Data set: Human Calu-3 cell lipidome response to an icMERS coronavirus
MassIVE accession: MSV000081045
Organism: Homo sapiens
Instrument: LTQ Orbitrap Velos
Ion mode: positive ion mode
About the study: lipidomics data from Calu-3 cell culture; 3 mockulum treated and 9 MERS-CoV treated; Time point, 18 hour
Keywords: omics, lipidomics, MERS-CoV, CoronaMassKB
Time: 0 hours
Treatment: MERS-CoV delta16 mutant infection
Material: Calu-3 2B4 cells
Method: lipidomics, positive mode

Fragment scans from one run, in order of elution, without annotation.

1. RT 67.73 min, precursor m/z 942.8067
(123.1184, 0.116)
(184.0731, 1.000)
(335.2201, 0.284)
(448.4754, 0.111)
(474.1929, 0.106)
(657.5026, 0.185)
(812.6492, 0.428)
(826.6644, 0.157)
(853.2869, 0.107)
(924.9203, 0.163)

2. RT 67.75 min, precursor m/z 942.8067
(563.5826, 0.790)
(564.5963, 0.154)
(609.6144, 0.150)
(625.4996, 0.194)
(883.0876, 0.132)
(889.8531, 0.161)
(891.8856, 1.000)
(907.8846, 0.460)
(924.9395, 0.462)
(925.8591, 0.127)

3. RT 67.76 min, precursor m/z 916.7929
(537.5936, 1.000)
(538.6331, 0.170)
(577.5997, 0.251)
(617.6423, 0.239)
(857.7972, 0.344)
(863.8127, 0.220)
(865.8747, 0.759)
(881.9359, 0.581)
(898.9516, 0.831)
(899.8749, 0.604)

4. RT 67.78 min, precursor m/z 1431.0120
(578.6568, 0.064)
(852.6514, 0.097)
(853.6311, 0.183)
(854.5668, 0.147)
(855.5741, 0.073)
(857.6439, 0.080)
(880.7688, 1.000)
(1371.1726, 0.066)
(1413.5657, 0.129)
(1414.4772, 0.127)

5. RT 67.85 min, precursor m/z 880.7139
(184.0001, 0.558)
(579.7212, 0.033)
(605.6546, 0.063)
(697.7319, 0.043)
(739.8137, 0.112)
(819.6995, 0.075)
(820.7761, 1.000)
(821.7474, 0.675)
(837.7281, 0.226)
(862.9622, 0.050)

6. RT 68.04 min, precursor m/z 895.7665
(109.1011, 0.026)
(125.0007, 0.025)
(146.9820, 0.313)
(184.0735, 1.000)
(185.0771, 0.090)
(207.9976, 0.043)
(690.6486, 0.137)
(711.6312, 0.029)
(712.6292, 0.201)
(836.6232, 0.061)

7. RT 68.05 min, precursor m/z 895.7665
(183.9438, 0.041)
(553.7922, 0.061)
(711.7516, 0.188)
(712.7479, 0.179)
(810.8627, 0.083)
(835.7491, 1.000)
(836.7434, 1.000)
(837.9171, 0.063)
(877.2205, 0.080)
(877.9910, 0.162)

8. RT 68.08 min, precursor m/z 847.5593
(183.9622, 0.712)
(184.9984, 0.088)
(321.9450, 0.155)
(473.4960, 0.789)
(491.4982, 1.000)
(662.6417, 0.385)
(787.7576, 0.144)
(828.8549, 0.137)
(829.8765, 0.214)
(830.6714, 0.081)

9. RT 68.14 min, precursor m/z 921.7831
(146.9818, 0.091)
(184.0733, 0.476)
(247.2067, 0.036)
(370.4057, 0.046)
(551.5088, 0.032)
(552.5113, 0.039)
(552.6082, 1.000)
(639.1442, 0.032)
(716.6550, 0.029)
(738.6467, 0.052)

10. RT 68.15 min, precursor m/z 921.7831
(551.6706, 0.088)
(552.6824, 1.000)
(647.5753, 0.336)
(648.5963, 0.245)
(665.6567, 0.047)
(737.8022, 0.061)
(861.7640, 0.242)
(862.7167, 0.250)
(902.9408, 0.062)
(903.8806, 0.173)

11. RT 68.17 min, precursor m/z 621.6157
(225.1368, 0.455)
(239.1515, 0.600)
(297.2397, 0.681)
(309.3157, 0.561)
(347.3614, 0.840)
(365.3456, 1.000)
(592.6932, 0.680)
(593.7060, 0.709)
(602.6783, 0.478)
(603.6547, 0.916)

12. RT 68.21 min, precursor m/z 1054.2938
(149.0450, 0.571)
(221.0846, 0.831)
(225.0431, 0.437)
(281.0515, 0.835)
(285.0100, 0.297)
(299.0619, 0.562)
(341.0181, 0.591)
(355.0703, 1.000)
(359.0291, 0.444)
(415.0373, 0.326)

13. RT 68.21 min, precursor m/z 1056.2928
(149.0450, 0.857)
(221.0845, 1.000)
(225.0430, 0.531)
(281.0515, 0.815)
(299.0619, 0.570)
(341.0179, 0.597)
(355.0701, 0.981)
(356.0708, 0.418)
(357.0679, 0.418)
(359.0284, 0.444)

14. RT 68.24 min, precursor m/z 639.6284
(173.0598, 0.312)
(201.1193, 1.000)
(219.1620, 0.080)
(299.3334, 0.169)
(339.4207, 0.075)
(399.3381, 0.158)
(605.7570, 0.096)
(621.0886, 0.100)
(621.7374, 0.507)
(622.7805, 0.154)

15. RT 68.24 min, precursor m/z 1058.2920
(149.0450, 0.895)
(221.0846, 1.000)
(225.0431, 0.535)
(281.0514, 0.786)
(283.0485, 0.523)
(299.0620, 0.589)
(341.0181, 0.478)
(355.0701, 0.623)
(356.0709, 0.455)
(357.0677, 0.684)

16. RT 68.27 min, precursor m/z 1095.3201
(490.4245, 0.729)
(491.3718, 0.907)
(518.4044, 0.256)
(633.5828, 0.293)
(729.6449, 0.191)
(772.6196, 0.301)
(1017.3680, 0.193)
(1036.1787, 0.208)
(1078.1805, 1.000)
(1079.1300, 0.493)

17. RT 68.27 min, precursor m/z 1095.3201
(486.4243, 0.148)
(490.4070, 1.000)
(491.4908, 0.266)
(518.4933, 0.240)
(729.6879, 0.244)
(772.6969, 0.165)
(773.7855, 0.112)
(1035.6802, 0.163)
(1077.2147, 0.376)
(1078.1555, 0.334)

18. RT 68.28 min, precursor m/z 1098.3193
(635.6927, 0.292)
(951.9590, 0.241)
(952.7803, 0.214)
(1010.1058, 0.238)
(1021.6931, 0.235)
(1036.2178, 0.202)
(1038.2252, 0.793)
(1039.2898, 0.346)
(1080.1798, 0.830)
(1081.1211, 1.000)

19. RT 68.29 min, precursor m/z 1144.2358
(518.5027, 0.216)
(533.5312, 0.088)
(552.7371, 0.569)
(566.6813, 1.000)
(578.7650, 0.689)
(592.6804, 0.783)
(1084.1713, 0.186)
(1086.2064, 0.103)
(1126.0554, 0.448)
(1127.0391, 0.100)

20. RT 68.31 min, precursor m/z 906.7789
(183.9802, 0.025)
(553.5295, 0.028)
(579.5519, 0.434)
(605.6023, 0.049)
(607.6061, 0.131)
(631.6755, 1.000)
(846.8073, 0.045)
(847.7963, 0.039)
(889.1301, 0.031)
(889.8312, 0.077)

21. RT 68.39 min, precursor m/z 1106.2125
(296.3317, 0.240)
(297.3349, 0.181)
(298.3384, 0.034)
(534.5978, 0.040)
(535.6014, 0.075)
(536.6042, 0.041)
(552.6089, 0.507)
(553.6118, 1.000)
(554.6146, 0.541)
(555.6154, 0.029)

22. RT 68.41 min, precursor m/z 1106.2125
(552.7916, 0.609)
(553.6887, 1.000)
(554.6406, 0.411)

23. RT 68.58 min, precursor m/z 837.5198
(339.9957, 0.140)
(445.4888, 0.601)
(463.4610, 1.000)
(778.7541, 0.051)
(819.5070, 0.030)
(820.4933, 0.098)

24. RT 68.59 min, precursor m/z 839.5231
(445.5331, 0.547)
(463.5292, 1.000)
(464.5272, 0.612)
(465.5388, 0.939)
(563.6295, 0.333)
(564.6292, 0.899)
(780.7290, 0.394)
(792.7038, 0.320)
(821.9423, 0.283)
(822.7473, 0.482)

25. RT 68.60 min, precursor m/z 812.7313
(95.0853, 0.048)
(109.1011, 0.060)
(110.0211, 0.038)
(120.9661, 0.135)
(146.9816, 0.072)
(179.0351, 0.063)
(184.0733, 1.000)
(207.9982, 0.466)
(339.2902, 0.038)
(605.5527, 0.082)

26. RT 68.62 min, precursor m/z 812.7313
(474.5105, 0.039)
(537.6145, 1.000)
(539.5444, 0.117)
(553.6179, 0.044)
(627.6172, 0.102)
(752.6611, 0.038)
(753.6707, 0.049)
(794.0022, 0.054)
(795.0042, 0.103)
(795.7643, 0.164)

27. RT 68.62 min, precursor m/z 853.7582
(146.9819, 0.485)
(164.0085, 0.045)
(184.0733, 1.000)
(185.0769, 0.122)
(400.9969, 0.054)
(647.6351, 0.048)
(648.6370, 0.384)
(670.6177, 0.250)
(793.6052, 0.090)
(794.6113, 0.913)

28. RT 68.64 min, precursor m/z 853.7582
(648.7772, 0.030)
(670.7294, 0.025)
(712.8297, 0.045)
(768.7234, 0.024)
(771.8494, 0.026)
(793.7366, 0.105)
(794.7263, 1.000)
(795.7365, 0.061)
(810.7450, 0.022)
(835.9300, 0.104)

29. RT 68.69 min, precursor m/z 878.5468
(97.1010, 0.043)
(111.1169, 0.027)
(124.9999, 0.030)
(146.9820, 0.319)
(184.0735, 1.000)
(274.9698, 0.033)
(604.5387, 0.022)
(673.6497, 0.199)
(695.6315, 0.164)
(819.6249, 0.465)

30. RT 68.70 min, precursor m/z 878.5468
(184.0335, 0.025)
(604.6114, 0.045)
(673.7087, 0.021)
(695.7839, 0.032)
(818.9313, 0.056)
(819.7335, 1.000)
(860.8710, 0.022)

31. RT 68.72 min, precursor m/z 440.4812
(244.2374, 0.074)
(310.3428, 0.857)
(311.3394, 0.381)
(312.3615, 0.314)
(328.3637, 1.000)
(384.2838, 0.040)
(396.4295, 0.066)
(422.3755, 0.059)
(423.4314, 0.020)

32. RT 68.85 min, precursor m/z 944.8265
(597.5276, 0.223)
(599.5328, 1.000)
(623.5550, 0.459)
(625.5808, 0.203)
(645.6094, 0.150)
(673.5066, 0.170)
(893.9302, 0.145)
(909.9174, 0.218)
(927.0353, 0.369)
(927.8206, 0.924)

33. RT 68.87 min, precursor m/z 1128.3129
(149.0449, 0.744)
(221.0845, 1.000)
(225.0430, 0.537)
(239.0951, 0.333)
(281.0513, 0.836)
(299.0616, 0.520)
(341.0180, 0.736)
(355.0699, 0.928)
(356.0707, 0.443)
(359.0287, 0.553)

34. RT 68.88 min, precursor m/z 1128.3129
(149.0450, 0.589)
(221.0846, 0.930)
(225.0430, 0.541)
(281.0515, 0.770)
(285.0099, 0.363)
(299.0618, 0.556)
(341.0179, 0.753)
(355.0701, 1.000)
(359.0289, 0.580)
(415.0373, 0.290)

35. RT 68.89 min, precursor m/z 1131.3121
(149.0450, 0.826)
(221.0845, 1.000)
(225.0431, 0.591)
(281.0514, 0.724)
(299.0616, 0.457)
(341.0179, 0.596)
(342.0185, 0.354)
(355.0700, 0.669)
(356.0705, 0.485)
(359.0290, 0.372)

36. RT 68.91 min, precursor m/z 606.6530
(284.2942, 0.817)
(298.2964, 0.022)
(300.3235, 0.077)
(312.3655, 0.042)
(326.3751, 0.029)
(340.3867, 1.000)
(356.4193, 0.133)
(587.8607, 0.026)
(588.7108, 0.116)
(589.6776, 0.028)

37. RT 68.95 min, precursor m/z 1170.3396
(546.5145, 0.550)
(566.7908, 0.383)
(568.6848, 0.376)
(712.0098, 0.379)
(919.7177, 0.367)
(1070.8306, 0.528)
(1111.1345, 0.743)
(1113.4071, 1.000)
(1135.5410, 0.490)
(1153.1964, 0.838)

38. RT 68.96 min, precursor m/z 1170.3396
(557.4798, 0.232)
(561.4557, 0.319)
(566.7360, 0.262)
(899.7852, 0.233)
(996.7895, 0.238)
(1097.5663, 0.225)
(1109.9534, 0.352)
(1134.9465, 0.236)
(1152.2198, 1.000)
(1153.2885, 0.241)

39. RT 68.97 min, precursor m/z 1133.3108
(149.0450, 0.774)
(221.0846, 1.000)
(225.0430, 0.559)
(281.0515, 0.585)
(343.0158, 0.529)
(355.0696, 0.544)
(357.0679, 0.657)
(552.6080, 0.537)
(566.6233, 0.909)
(567.6269, 0.843)

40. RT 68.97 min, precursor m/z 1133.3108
(355.0674, 0.692)
(356.0764, 0.645)
(357.0995, 0.780)
(429.1033, 0.542)
(430.1323, 0.749)
(431.1286, 1.000)
(432.1264, 0.729)
(566.7219, 0.521)
(567.7369, 0.563)
(1133.3060, 0.849)

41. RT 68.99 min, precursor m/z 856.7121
(184.0439, 1.000)
(509.5515, 0.076)
(535.5688, 0.063)
(597.6219, 0.036)
(611.6919, 0.052)
(796.7447, 0.069)
(797.7598, 0.048)
(837.9695, 0.043)
(838.9761, 0.098)
(839.8612, 0.230)

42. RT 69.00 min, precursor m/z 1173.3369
(532.4355, 0.430)
(567.7729, 0.373)
(606.8040, 0.648)
(607.8400, 0.568)
(1011.6536, 0.401)
(1099.9443, 0.329)
(1112.8257, 0.488)
(1115.0610, 0.639)
(1155.0776, 1.000)
(1156.0840, 0.594)

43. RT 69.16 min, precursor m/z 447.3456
(83.1040, 0.022)
(85.0770, 0.259)
(99.0698, 0.238)
(141.0601, 0.863)
(148.9865, 0.110)
(166.9962, 0.022)
(289.1342, 1.000)
(307.1962, 0.399)
(429.4762, 0.047)

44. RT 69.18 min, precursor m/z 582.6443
(268.3010, 0.170)
(269.3041, 0.171)
(296.3324, 0.295)
(297.3355, 0.349)
(324.3637, 0.260)
(325.3670, 0.379)
(353.3983, 0.202)
(563.6342, 0.391)
(564.6380, 0.152)
(582.6471, 1.000)

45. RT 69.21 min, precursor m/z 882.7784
(184.0039, 0.132)
(535.5709, 0.304)
(553.5429, 0.263)
(561.5744, 0.132)
(581.5697, 0.261)
(607.6481, 1.000)
(637.6220, 0.146)
(822.7487, 0.188)
(823.7352, 0.163)
(865.8212, 0.722)

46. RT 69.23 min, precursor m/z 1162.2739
(563.6331, 0.021)
(580.6395, 0.451)
(581.6432, 1.000)
(582.6461, 0.712)
(583.6487, 0.127)

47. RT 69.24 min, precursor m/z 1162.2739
(581.1347, 0.854)
(581.8654, 1.000)
(582.6353, 0.609)
(583.6404, 0.025)

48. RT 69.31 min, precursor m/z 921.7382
(311.2020, 0.091)
(574.7101, 0.042)
(575.6088, 0.996)
(576.5753, 1.000)
(621.5657, 0.109)
(622.5576, 0.151)
(649.6121, 0.122)
(650.6139, 0.158)
(903.8299, 0.130)
(904.8235, 0.472)

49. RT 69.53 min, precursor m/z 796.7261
(496.5512, 0.516)
(497.5518, 0.435)
(522.5998, 0.420)
(523.5895, 0.513)
(524.5853, 0.323)
(525.5812, 0.303)
(549.6371, 0.231)
(550.6338, 0.884)
(551.6002, 1.000)
(579.6498, 0.205)

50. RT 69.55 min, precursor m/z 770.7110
(495.4863, 0.206)
(496.5319, 0.655)
(497.5071, 0.620)
(523.5816, 0.228)
(524.5528, 0.824)
(525.5225, 1.000)
(551.5822, 0.038)
(552.5733, 0.134)
(553.5580, 0.209)
(711.6541, 0.032)

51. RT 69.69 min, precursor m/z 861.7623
(95.0855, 0.024)
(124.9999, 0.069)
(184.0735, 1.000)
(185.0771, 0.288)
(186.0781, 0.157)
(313.2527, 0.027)

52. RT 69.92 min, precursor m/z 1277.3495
(149.0450, 0.717)
(221.0845, 1.000)
(225.0430, 0.638)
(281.0516, 0.968)
(285.0099, 0.368)
(299.0612, 0.605)
(341.0179, 0.563)
(355.0701, 0.569)
(356.0708, 0.276)
(359.0283, 0.409)

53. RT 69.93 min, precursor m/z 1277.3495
(149.0450, 0.739)
(221.0844, 1.000)
(225.0430, 0.709)
(239.0953, 0.322)
(281.0513, 0.865)
(285.0097, 0.326)
(299.0618, 0.606)
(341.0179, 0.696)
(355.0699, 0.675)
(359.0289, 0.492)

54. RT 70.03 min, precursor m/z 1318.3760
(683.7393, 0.106)
(708.2919, 0.099)
(1205.3328, 0.096)
(1257.2091, 0.172)
(1259.3354, 0.168)
(1260.2119, 0.142)
(1261.3448, 0.203)
(1276.0901, 0.095)
(1301.2529, 1.000)
(1302.2655, 0.414)

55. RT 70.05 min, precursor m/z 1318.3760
(711.8349, 0.170)
(1243.4746, 0.176)
(1257.8081, 0.175)
(1258.5381, 0.246)
(1260.7504, 0.213)
(1283.1508, 0.182)
(1299.3744, 0.237)
(1300.3547, 1.000)
(1301.3237, 0.579)
(1302.2852, 0.191)

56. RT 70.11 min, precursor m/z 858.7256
(183.9856, 1.000)
(287.1836, 0.073)
(537.5390, 0.644)
(571.5059, 0.050)
(585.5514, 0.087)
(599.5752, 0.072)
(601.5944, 0.051)
(839.8704, 0.057)
(841.0217, 0.086)
(841.8118, 0.227)

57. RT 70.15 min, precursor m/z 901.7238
(184.0736, 0.136)
(351.2302, 0.094)
(551.5040, 0.145)
(552.5076, 0.036)
(573.4865, 0.105)
(623.5049, 0.114)
(624.5071, 0.034)
(645.4866, 0.274)
(646.4895, 0.074)
(901.7260, 1.000)

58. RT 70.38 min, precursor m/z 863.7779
(95.0853, 0.767)
(287.2370, 0.513)
(313.2528, 0.931)
(369.2816, 0.447)
(551.4788, 1.000)
(564.5098, 0.682)
(577.5186, 0.397)
(590.5198, 0.743)
(647.5257, 0.440)
(844.9199, 0.399)

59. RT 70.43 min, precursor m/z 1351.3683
(149.0450, 0.884)
(221.0846, 1.000)
(225.0433, 0.821)
(239.0948, 0.341)
(281.0517, 0.793)
(285.0103, 0.508)
(299.0616, 0.525)
(341.0175, 0.597)
(355.0712, 0.646)
(359.0293, 0.468)

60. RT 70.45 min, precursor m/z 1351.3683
(149.0449, 0.752)
(221.0844, 1.000)
(225.0429, 0.742)
(239.0954, 0.296)
(281.0514, 0.896)
(285.0108, 0.420)
(299.0614, 0.727)
(341.0182, 0.754)
(355.0699, 0.665)
(359.0284, 0.530)
